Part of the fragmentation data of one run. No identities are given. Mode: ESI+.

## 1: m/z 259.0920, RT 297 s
259.0936 999
241.1353 736
152.0740 537
213.1396 313
246.1061 293
216.0979 244
240.1001 243
244.0934 204
242.1352 193
230.0583 188
241.0833 187
200.1129 180
217.1040 176
212.0575 175
243.0262 175
140.0732 166
220.0385 163
233.1245 163

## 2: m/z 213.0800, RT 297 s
115.0563 999
194.0758 989
194.0871 880
165.0733 758
197.0945 665
170.0796 654
195.0511 605
157.0993 542
92.8972 492
171.0821 467
198.0956 443
142.0759 437
171.0261 428
202.0783 423
175.0707 394
168.0653 374
184.1245 374
141.0714 359

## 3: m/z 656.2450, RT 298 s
423.1071 999
391.0807 645
425.0880 440
562.1703 343
485.1079 304
367.0807 244
424.1110 217
381.0973 200
325.0704 191
377.0652 183
408.0821 176
409.0888 170
349.0715 169
393.0605 162
407.0763 149
392.0824 149
467.0998 140
363.0849 125

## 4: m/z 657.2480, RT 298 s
423.1075 999
391.0812 756
425.0858 406
485.1065 391
424.1078 388
367.0798 364
562.1683 356
392.0862 302
349.0702 270
381.0966 266
377.0630 253
467.0998 230
409.0863 218
486.1141 200
325.0706 191
365.0641 169
353.1010 168
435.0735 167

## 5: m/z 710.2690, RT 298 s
481.1106 999
678.1780 494
539.1155 318
565.0916 240
482.1137 231
679.1838 152
566.1019 84
507.0898 77
540.1162 66
511.1223 55
581.1124 48
680.1870 38
422.0977 36
483.1146 36
512.1161 32
597.1256 29
710.2796 29
508.1008 28

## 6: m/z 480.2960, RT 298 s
348.0862 999
422.1224 944
346.1059 556
390.0960 467
330.0749 364
349.0933 250
463.1026 241
358.0695 215
423.1247 209
306.0760 198
334.0688 162
316.0597 162
362.0616 159
376.1169 153
322.0717 142
372.0844 138
362.1043 114
344.0875 112

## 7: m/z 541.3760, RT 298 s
523.3522 999
480.3091 950
524.3568 446
481.3158 248
509.0518 157
493.3429 138
512.1874 112
525.2749 92
326.1400 72
427.1523 72
419.0858 67
154.1224 66
329.1314 64
483.2640 63
524.1819 61
388.2522 57
525.3672 55
309.0750 53

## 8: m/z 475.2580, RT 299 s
475.2615 999
457.2906 100
372.2283 57
459.3030 43
438.3236 41
413.3179 37
333.1371 35
411.2227 31
459.3373 31
152.0542 31
259.1406 31
329.1416 29
361.0574 29
284.0812 28
293.1831 27
416.1609 27
414.3163 26
162.0191 26

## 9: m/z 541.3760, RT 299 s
523.3508 999
480.3103 989
481.3096 213
325.1145 204
524.3628 203
428.1465 161
377.0530 155
523.2599 153
446.0480 152
427.1223 129
524.3351 119
430.1325 116
525.2543 112
413.1102 110
525.2056 107
309.0729 105
525.3376 105
323.0838 101

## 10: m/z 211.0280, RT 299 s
184.0917 999
196.1190 999
195.0582 962
181.0645 730
175.0743 637
169.0994 589
185.1294 542
195.1330 519
195.0435 489
196.0829 470
183.1169 403
157.0668 396
195.1119 382
167.0863 377
193.0592 350
197.1370 333
194.0869 323
166.0732 313

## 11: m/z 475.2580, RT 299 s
475.2631 999
411.2298 370
457.3009 314
419.0426 225
346.0755 182
282.1870 170
433.2593 168
142.1239 140
167.0596 137
428.1294 137
460.1831 134
301.1629 130
413.3133 114
378.0944 111
434.1678 111
161.0949 110
459.0794 108
137.0953 108

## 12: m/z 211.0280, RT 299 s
195.0558 999
169.1025 488
197.0946 399
195.1121 370
195.0348 369
165.0694 335
171.1162 324
198.0632 323
185.1335 297
143.0829 276
183.0813 272
186.0873 263
169.0693 257
155.0817 247
195.0782 238
168.0853 223
167.0797 221
198.0741 220

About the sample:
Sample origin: Lecanicillium psalliotae
MS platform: Xevo TQ MS
Medium: brown rice
Strain: H35
Project: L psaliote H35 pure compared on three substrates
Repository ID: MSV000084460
